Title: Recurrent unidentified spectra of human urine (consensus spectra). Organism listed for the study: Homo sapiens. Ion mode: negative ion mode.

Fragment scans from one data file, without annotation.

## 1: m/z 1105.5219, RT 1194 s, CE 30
197.007	49
383.154	15
384.157	5
481.245	7
501.211	6
503.227	41
521.237	7
533.237	100
541.266	96
545.237	18

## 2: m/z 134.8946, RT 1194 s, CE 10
134.025	1
134.037	1
134.061	16
134.865	5
134.894	100
135.031	4
135.045	4
135.064	2
135.081	1

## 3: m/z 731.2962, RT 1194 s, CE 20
187.006	100
188.009	6

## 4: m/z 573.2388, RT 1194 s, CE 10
175.025	1
273.171	1
573.238	100

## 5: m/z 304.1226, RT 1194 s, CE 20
113.024	1
174.955	1
196.884	2
199.133	1
225.076	1
304.122	100

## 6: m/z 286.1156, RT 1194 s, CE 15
75.009	2
85.029	1
96.960	1
113.024	1
277.110	2
286.115	100

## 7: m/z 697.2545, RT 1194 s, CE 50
79.956	17
80.964	4
107.049	54
108.052	3
187.006	100
188.009	5

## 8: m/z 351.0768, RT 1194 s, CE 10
265.040	3
283.167	2
305.071	11
351.076	100

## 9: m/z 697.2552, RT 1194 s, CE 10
187.006	100
188.010	6
189.002	3
397.003	8

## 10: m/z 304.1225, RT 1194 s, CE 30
79.957	2
80.965	1
106.980	2
107.049	3
124.007	6
152.894	3
196.884	2
199.133	2
261.087	1
304.122	100

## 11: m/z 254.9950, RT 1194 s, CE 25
79.957	5
80.965	2
107.050	11
126.904	9
175.039	2
187.007	100
188.010	6
211.134	3
219.845	38
237.149	3

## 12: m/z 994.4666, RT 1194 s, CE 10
452.193	100
541.266	25

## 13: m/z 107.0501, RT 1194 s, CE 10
107.050	100

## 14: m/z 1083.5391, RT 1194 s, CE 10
541.265	100
542.268	5

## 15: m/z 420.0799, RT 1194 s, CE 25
107.049	2
113.023	5
187.006	100
188.010	6
232.922	19
340.166	7

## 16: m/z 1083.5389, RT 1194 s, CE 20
541.265	100
542.268	3

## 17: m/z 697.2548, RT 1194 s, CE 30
107.049	3
187.006	100
188.009	6
189.001	4

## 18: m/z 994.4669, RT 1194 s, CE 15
383.154	3
452.193	100
541.266	21

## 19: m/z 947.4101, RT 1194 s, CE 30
96.960	5
113.024	5
383.154	100
541.266	28

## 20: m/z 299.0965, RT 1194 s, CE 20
281.176	1
299.096	100

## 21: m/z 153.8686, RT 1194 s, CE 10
109.029	2
153.868	100

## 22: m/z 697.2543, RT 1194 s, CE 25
107.049	2
187.006	100
188.009	5

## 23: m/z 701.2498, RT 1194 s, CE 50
79.956	18
80.963	5
107.049	64
108.052	4
187.005	100
188.009	7
189.001	2

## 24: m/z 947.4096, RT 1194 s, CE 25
113.024	9
175.025	5
383.154	100
384.156	2
541.266	31

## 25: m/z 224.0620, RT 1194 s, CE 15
96.960	3
178.051	1
224.062	100

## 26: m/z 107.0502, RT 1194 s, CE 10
107.050	100

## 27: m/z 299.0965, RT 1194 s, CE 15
299.096	100
299.148	3
299.186	13

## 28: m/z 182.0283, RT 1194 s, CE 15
136.984	1
137.987	1
138.056	1
140.018	1
140.072	1
152.048	1
182.028	100

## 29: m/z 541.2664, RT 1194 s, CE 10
178.242	100
539.543	83

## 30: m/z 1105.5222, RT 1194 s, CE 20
113.024	3
175.025	2
383.154	45
384.157	14
503.227	16
521.237	3
533.237	57
541.266	100
545.237	4
563.251	14
